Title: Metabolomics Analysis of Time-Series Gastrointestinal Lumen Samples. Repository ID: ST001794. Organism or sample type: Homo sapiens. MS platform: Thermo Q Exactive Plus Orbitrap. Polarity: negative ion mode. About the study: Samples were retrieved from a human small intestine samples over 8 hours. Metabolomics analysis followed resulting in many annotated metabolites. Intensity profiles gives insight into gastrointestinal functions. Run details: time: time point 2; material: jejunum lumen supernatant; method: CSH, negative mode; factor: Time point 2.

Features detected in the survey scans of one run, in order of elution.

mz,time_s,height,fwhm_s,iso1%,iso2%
215.0810,509,1.4e5,3,-,-
213.0194,509,1.5e5,6,-,-
171.1377,510,1.9e5,12,-,-
213.0888,510,1.8e5,8,-,-
469.0274,510,5.8e4,7,-,-
212.0483,511,2.0e5,5,-,-
381.0080,511,1.7e5,9,-,-
508.9352,511,1.2e5,8,-,-
418.9660,511,6.7e4,3,-,-
440.9478,511,5.8e4,5,-,-
233.9231,511,1.5e5,2,-,-
239.0949,511,6.2e4,6,-,-
212.9265,512,2.8e5,7,-,-
240.9445,512,1.7e5,7,-,-
409.2434,512,7.3e4,9,-,-
332.9943,512,6.0e4,2,-,-
777.5904,512,1.2e5,4,-,-
181.0079,512,7.3e4,4,-,-
212.0995,512,2.1e5,6,-,-
141.0465,512,1.9e5,3,-,-
129.0905,512,1.2e5,4,-,-
220.9948,512,7.2e4,5,-,-
227.2007,512,6.3e4,11,-,-
213.0889,513,1.8e5,4,-,-
215.0669,513,6.5e4,5,-,-
211.0662,513,5.5e4,3,-,-
404.9501,513,1.2e5,6,-,-
292.9452,513,7.1e4,10,-,-
482.3317,513,6.6e4,17,-,-
819.6381,513,6.6e4,5,-,-
263.0119,513,5.9e4,3,-,-
135.0343,514,2.8e5,8,-,-
226.0535,514,1.2e5,6,-,-
300.9111,514,1.3e5,4,-,-
420.3215,514,5.9e4,3,-,-
256.9561,514,5.7e4,6,-,-
212.0516,514,2.9e5,7,-,-
213.1355,514,1.7e5,12,-,-
391.2733,514,1.2e5,7,-,-
288.0298,514,9.6e4,13,-,-
116.0238,515,6.0e4,3,-,-
215.0809,515,1.3e5,2,-,-
256.0819,515,1.1e5,3,-,-
334.1055,515,6.3e4,6,-,-
450.3138,516,6.3e4,3,-,-
394.2617,516,1.1e5,10,-,-
348.9650,516,5.8e4,7,-,-
138.0181,516,5.7e4,10,-,-
137.0259,517,1.8e5,8,-,-
213.0150,517,8.2e4,11,-,-
482.9844,517,7.1e4,3,-,-
494.9197,517,1.1e5,9,-,-
159.9774,517,9.6e4,4,-,-
384.9703,517,6.8e4,11,-,-
126.0909,518,1.3e5,2,-,-
137.0260,518,2.1e5,2,-,-
270.9745,518,5.4e4,5,-,-
287.9935,519,1.2e5,5,-,-
404.9508,519,5.8e4,5,-,-
447.2172,519,7.1e4,4,-,-
483.3266,519,5.6e4,2,-,-
142.0394,519,5.6e4,2,-,-
464.9168,519,5.5e4,9,-,-
157.0143,520,1.2e5,4,-,-
218.9624,520,6.9e4,3,-,-
359.1512,520,6.1e4,5,-,-
232.9643,520,6.5e4,3,-,-
135.0342,521,2.7e5,2,-,-
212.9264,521,2.4e5,3,-,-
211.2266,521,2.3e5,3,-,-
619.4601,521,2.6e5,4,-,-
322.9474,521,1.5e5,3,-,-
215.0805,521,6.0e4,11,-,-
143.0234,521,5.7e4,5,-,-
181.0079,522,1.1e5,9,-,-
127.0362,522,7.0e4,9,-,-
217.0065,522,6.9e4,3,-,-
216.9957,522,6.7e4,3,-,-
334.1058,522,9.7e4,8,-,-
240.9444,523,2.1e5,3,-,-
281.2478,523,1.6e5,4,-,-
140.9836,523,1.5e5,2,-,-
370.8675,523,6.2e4,9,-,-
227.2007,523,6.0e4,3,-,-
176.9824,523,1.2e5,3,-,-
158.9772,523,6.7e4,4,-,-
420.3215,523,6.4e4,10,-,-
212.0992,524,2.3e5,10,-,-
146.0233,524,1.3e5,4,-,-
404.9507,524,1.1e5,5,-,-
448.9954,524,6.5e4,4,-,-
298.1291,524,1.8e5,5,-,-
486.8988,524,1.2e5,2,-,-
211.2222,524,8.8e4,4,-,-
212.0517,525,2.3e5,9,-,-
382.9141,525,1.3e5,5,-,-
171.0185,525,5.6e4,3,-,-
135.0343,525,2.9e5,7,-,-
137.0260,525,2.1e5,8,-,-
297.9967,526,6.7e4,7,-,-
284.2668,526,1.3e5,9,-,-
192.9571,526,7.1e4,5,-,-
248.9961,527,1.6e5,2,-,-
176.9824,527,1.5e5,2,-,-
522.9993,527,1.2e5,4,-,-
270.9742,527,6.6e4,9,-,-
138.0181,527,5.9e4,5,-,-
114.9347,527,6.1e4,2,-,-
404.8958,527,1.6e5,9,-,-
418.9119,528,1.2e5,4,-,-
577.4130,528,1.2e5,11,-,-
396.9706,528,1.2e5,3,-,-
370.2427,528,1.1e5,5,-,-
215.0809,528,6.1e4,5,-,-
201.0243,528,2.0e5,3,-,-
316.9832,528,1.8e5,3,-,-
233.9230,528,1.4e5,2,-,-
156.9420,528,1.3e5,3,-,-
146.0233,528,5.5e4,12,-,-
211.2256,528,2.5e5,2,-,-
212.9268,528,2.5e5,2,-,-
116.0238,528,6.0e4,7,-,-
486.8991,529,6.9e4,3,-,-
374.8936,529,6.4e4,12,-,-
213.0890,529,1.7e5,3,-,-
220.0192,529,1.3e5,3,-,-
146.9644,530,1.2e5,5,-,-
334.9492,530,6.9e4,6,-,-
211.0661,530,6.4e4,3,-,-
434.9798,530,6.0e4,9,-,-
196.0237,530,1.1e5,11,-,-
127.0024,530,7.9e4,4,-,-
447.2170,530,5.9e4,4,-,-
212.0959,531,2.8e5,15,-,-
482.9847,531,7.2e4,3,-,-
212.9289,531,1.7e5,2,-,-
159.9775,531,1.0e5,8,-,-
777.5908,531,7.1e4,11,-,-
292.0099,531,7.0e4,3,-,-
359.1524,531,5.4e4,16,-,-
507.3736,532,1.5e5,2,-,-
384.9703,532,6.5e4,9,-,-
211.2233,532,1.5e5,5,-,-
332.9944,532,7.0e4,4,-,-
334.1057,532,6.3e4,7,-,-
212.0485,533,1.8e5,3,-,-
215.0811,533,6.4e4,3,-,-
373.0458,533,6.2e4,18,-,-
522.9995,533,6.2e4,5,-,-
218.9625,533,5.6e4,9,-,-
262.0202,533,1.9e5,19,-,-
239.0949,533,5.7e4,3,-,-
212.1005,534,1.9e5,3,-,-
216.9957,534,7.1e4,10,-,-
619.4603,534,1.4e5,4,-,-
227.2008,534,1.0e5,13,-,-
196.0238,534,6.5e4,7,-,-
336.9088,534,1.7e5,4,-,-
486.8989,534,1.3e5,10,-,-
448.9953,534,7.4e4,4,-,-
269.2480,534,7.4e4,8,-,-
234.9808,534,5.5e4,7,-,-
214.0122,534,5.5e4,7,-,-
226.0536,535,6.1e4,10,-,-
463.0112,535,5.7e4,4,-,-
212.9257,535,2.3e5,2,-,-
305.0585,535,1.9e5,3,-,-
325.1834,535,1.6e5,4,-,-
439.2823,535,1.6e5,3,-,-
409.2437,535,1.5e5,3,-,-
263.0121,535,1.3e5,3,-,-
795.5934,535,6.9e4,2,-,-
470.2665,535,6.4e4,8,-,-
135.0344,536,2.8e5,11,-,-
316.9834,536,1.7e5,4,-,-
396.9298,536,1.7e5,6,-,-
440.9479,536,1.3e5,6,-,-
450.3138,536,1.3e5,8,-,-
820.6395,536,6.3e4,8,-,-
332.9944,536,1.1e5,3,-,-
394.2618,536,7.0e4,21,-,-
344.9293,537,2.2e5,19,-,-
215.0811,537,8.6e4,9,-,-
420.3215,537,6.9e4,3,-,-
141.0459,537,1.8e5,5,-,-
220.9949,537,1.1e5,12,-,-
445.3528,537,6.1e4,6,-,-
405.3028,538,7.1e4,11,-,-
115.9192,538,1.2e5,2,-,-
278.9382,538,5.9e4,5,-,-
116.0239,539,6.2e4,4,-,-
362.9807,539,5.6e4,7,-,-
427.0173,539,5.4e4,3,-,-
211.2260,539,3.8e5,4,-,-
212.9266,539,3.7e5,3,-,-
137.0260,539,2.0e5,8,-,-
276.9420,539,1.9e5,4,-,-
226.0897,539,1.6e5,4,-,-
242.9846,539,6.6e4,12,-,-
374.8932,539,5.5e4,3,-,-
192.9571,540,6.0e4,16,-,-
277.0275,540,7.7e4,21,-,-
394.2862,541,6.0e4,2,-,-
448.9954,541,5.9e4,9,-,-
337.2350,541,5.5e4,6,-,-
135.0343,541,2.5e5,6,-,-
212.0991,542,1.9e5,6,-,-
420.3212,542,6.6e4,3,-,-
142.0031,542,5.6e4,6,-,-
213.0889,542,2.3e5,11,-,-
311.1677,542,1.8e5,11,-,-
445.2198,542,1.7e5,3,-,-
306.0253,542,1.5e5,3,-,-
266.9624,542,6.8e4,4,-,-
217.0379,542,5.6e4,4,-,-
212.0960,542,2.7e5,2,-,-
469.0274,542,1.4e5,3,-,-
348.9648,542,8.2e4,20,-,-
157.0855,542,7.2e4,24,-,-
173.1168,542,5.6e4,5,-,-
140.9846,543,2.3e5,2,-,-
129.0906,543,1.3e5,4,-,-
330.9627,543,5.9e4,5,-,-
272.0950,543,5.9e4,4,-,-
129.9742,543,5.8e4,5,-,-
212.0419,543,7.2e4,3,-,-
132.0552,543,5.8e4,5,-,-
217.0072,544,7.1e4,6,-,-
363.2562,544,6.0e4,14,-,-
138.0182,544,1.1e5,9,-,-
210.9305,545,1.7e5,7,-,-
482.9848,545,1.4e5,4,-,-
286.1108,545,1.2e5,16,-,-
154.9947,545,6.7e4,12,-,-
278.9379,545,5.6e4,5,-,-
212.0484,545,1.7e5,2,-,-
297.9967,545,1.3e5,4,-,-
215.0810,545,1.1e5,3,-,-
330.9140,545,6.0e4,6,-,-
288.9080,545,6.0e4,3,-,-
135.0343,545,2.6e5,7,-,-
137.0259,545,2.0e5,2,-,-
374.8936,545,5.4e4,5,-,-
450.3139,546,6.7e4,3,-,-
447.2166,546,6.1e4,4,-,-
412.9656,546,5.9e4,4,-,-
270.9744,546,5.8e4,3,-,-
119.9455,546,5.4e4,7,-,-
412.9165,546,1.5e5,6,-,-
427.0167,546,7.0e4,3,-,-
300.1254,546,5.7e4,4,-,-
334.9495,547,1.2e5,9,-,-
409.2433,547,7.6e4,10,-,-
215.0810,547,6.6e4,3,-,-
359.1521,548,7.5e4,8,-,-
262.9263,549,1.4e5,7,-,-
434.9794,549,7.3e4,4,-,-
136.9896,549,6.7e4,9,-,-
188.9704,549,1.5e5,8,-,-
196.0237,549,7.4e4,11,-,-
142.0033,549,6.4e4,4,-,-
777.5904,549,1.8e5,3,-,-
383.1736,549,1.2e5,7,-,-
483.3263,549,1.2e5,14,-,-
215.0809,549,7.2e4,5,-,-
129.0541,549,6.4e4,6,-,-
143.9898,550,6.1e4,2,-,-
270.9742,550,7.2e4,14,-,-
216.9957,550,6.8e4,2,-,-
127.0360,550,6.3e4,16,-,-
160.9723,550,6.3e4,14,-,-
277.0274,550,6.1e4,7,-,-
216.0758,550,5.8e4,6,-,-
116.9270,551,1.4e5,3,-,-
334.1056,551,6.2e4,10,-,-
212.0992,551,2.0e5,7,-,-
508.9834,551,6.3e4,5,-,-
310.9013,552,1.4e5,3,-,-
384.9708,552,1.2e5,2,-,-
212.0382,552,7.6e4,3,-,-
218.9624,552,7.2e4,11,-,-
234.9808,552,6.7e4,2,-,-
158.9772,552,6.2e4,4,-,-
439.2820,553,1.4e5,5,-,-
288.9080,553,1.2e5,5,-,-
404.9505,553,7.3e4,14,-,-
212.9264,553,3.0e5,6,-,-
274.9707,553,6.8e4,3,-,-
522.9995,553,6.2e4,17,-,-
455.2489,553,5.5e4,3,-,-
483.3269,553,9.7e4,3,-,-
129.0542,553,5.5e4,3,-,-
192.9571,554,6.7e4,14,-,-
795.5942,554,6.4e4,2,-,-
325.1833,554,1.9e5,3,-,-
469.0275,554,1.2e5,9,-,-
294.1786,554,5.4e4,4,-,-
434.3372,555,1.7e5,3,-,-
212.0482,555,1.4e5,6,-,-
154.9947,555,6.5e4,9,-,-
363.2561,555,6.3e4,7,-,-
135.0344,555,2.8e5,11,-,-
213.0191,555,1.7e5,5,-,-
370.8675,555,6.7e4,27,-,-
158.9703,555,6.6e4,13,-,-
140.9849,555,2.3e5,15,-,-
137.0260,555,2.2e5,13,-,-
256.0821,555,1.2e5,5,-,-
215.0809,555,7.2e4,4,-,-
447.2172,555,5.7e4,7,-,-
412.9653,556,5.9e4,8,-,-
318.9791,556,5.8e4,5,-,-
300.1249,556,6.0e4,3,-,-
297.1521,556,5.5e4,5,-,-
269.2480,556,5.4e4,10,-,-
409.2434,557,1.5e5,4,-,-
157.0105,557,6.2e4,9,-,-
220.9949,557,1.3e5,11,-,-
522.9992,557,1.1e5,2,-,-
227.2008,557,6.3e4,10,-,-
211.2265,557,2.9e5,8,-,-
212.1031,557,1.6e5,8,-,-
577.4129,557,1.4e5,3,-,-
486.8989,557,1.3e5,2,-,-
434.9799,557,7.1e4,7,-,-
418.9119,557,6.3e4,13,-,-
322.8932,558,1.3e5,8,-,-
232.9645,558,1.2e5,4,-,-
465.3240,558,7.2e4,16,-,-
215.0810,558,7.1e4,2,-,-
272.0953,558,6.8e4,4,-,-
211.0661,558,6.1e4,9,-,-
176.9824,559,1.7e5,2,-,-
213.1325,559,1.6e5,12,-,-
820.6398,559,1.4e5,4,-,-
337.2351,559,7.0e4,3,-,-
330.9141,559,6.9e4,3,-,-
398.9859,559,1.9e5,4,-,-
427.0172,559,7.1e4,3,-,-
420.3220,559,5.6e4,5,-,-
159.1011,560,1.1e5,6,-,-
160.9723,560,5.5e4,6,-,-
819.6379,560,1.7e5,6,-,-
418.9660,560,6.7e4,6,-,-
239.0950,560,6.7e4,2,-,-
795.5930,560,6.6e4,4,-,-
288.9081,560,5.9e4,4,-,-
256.9563,560,5.8e4,12,-,-
212.0959,561,2.5e5,4,-,-
212.0476,561,2.0e5,6,-,-
359.1517,561,6.0e4,4,-,-
280.9777,561,5.8e4,7,-,-
121.0279,561,1.3e5,4,-,-
119.0235,561,7.1e4,11,-,-
468.9691,562,1.2e5,5,-,-
470.2676,562,6.8e4,3,-,-
215.0811,562,6.7e4,4,-,-
334.9495,562,5.5e4,8,-,-
412.9652,562,6.6e4,3,-,-
201.0242,563,2.1e5,6,-,-
330.9138,563,7.6e4,3,-,-
508.9350,564,1.4e5,3,-,-
482.3315,564,6.6e4,3,-,-
404.9505,565,1.3e5,6,-,-
216.9957,565,7.3e4,3,-,-
300.0085,565,5.6e4,4,-,-
370.2428,565,1.2e5,3,-,-
146.0233,565,7.0e4,27,-,-
311.1677,565,2.3e5,13,-,-
276.9421,565,2.0e5,7,-,-
447.2170,565,7.0e4,5,-,-
359.1517,565,6.1e4,7,-,-
157.0142,565,5.6e4,4,-,-
463.0108,566,6.5e4,30,-,-
142.0218,566,6.0e4,8,-,-
171.1376,567,1.8e5,12,-,-
213.0177,567,1.4e5,3,-,-
414.8863,567,6.7e4,3,-,-
233.9231,567,1.7e5,3,-,-
192.9572,567,1.1e5,10,-,-
418.9117,568,7.6e4,7,-,-
270.9743,568,5.8e4,6,-,-
137.0260,568,3.0e5,3,-,-
288.0299,568,1.6e5,4,-,-
508.9836,568,6.4e4,2,-,-
233.1540,568,5.7e4,4,-,-
128.0031,569,1.5e5,4,-,-
316.1032,569,2.0e5,8,-,-
483.3263,569,1.6e5,2,-,-
795.5925,569,1.6e5,3,-,-
374.8936,569,6.9e4,10,-,-
330.9139,569,6.9e4,4,-,-
213.1346,570,1.6e5,8,-,-
239.0948,570,1.3e5,2,-,-
302.0876,570,7.4e4,4,-,-
281.2476,570,1.3e5,4,-,-
154.9947,570,6.5e4,8,-,-
156.9796,571,1.8e5,2,-,-
263.0119,571,1.3e5,6,-,-
116.0239,571,1.2e5,5,-,-
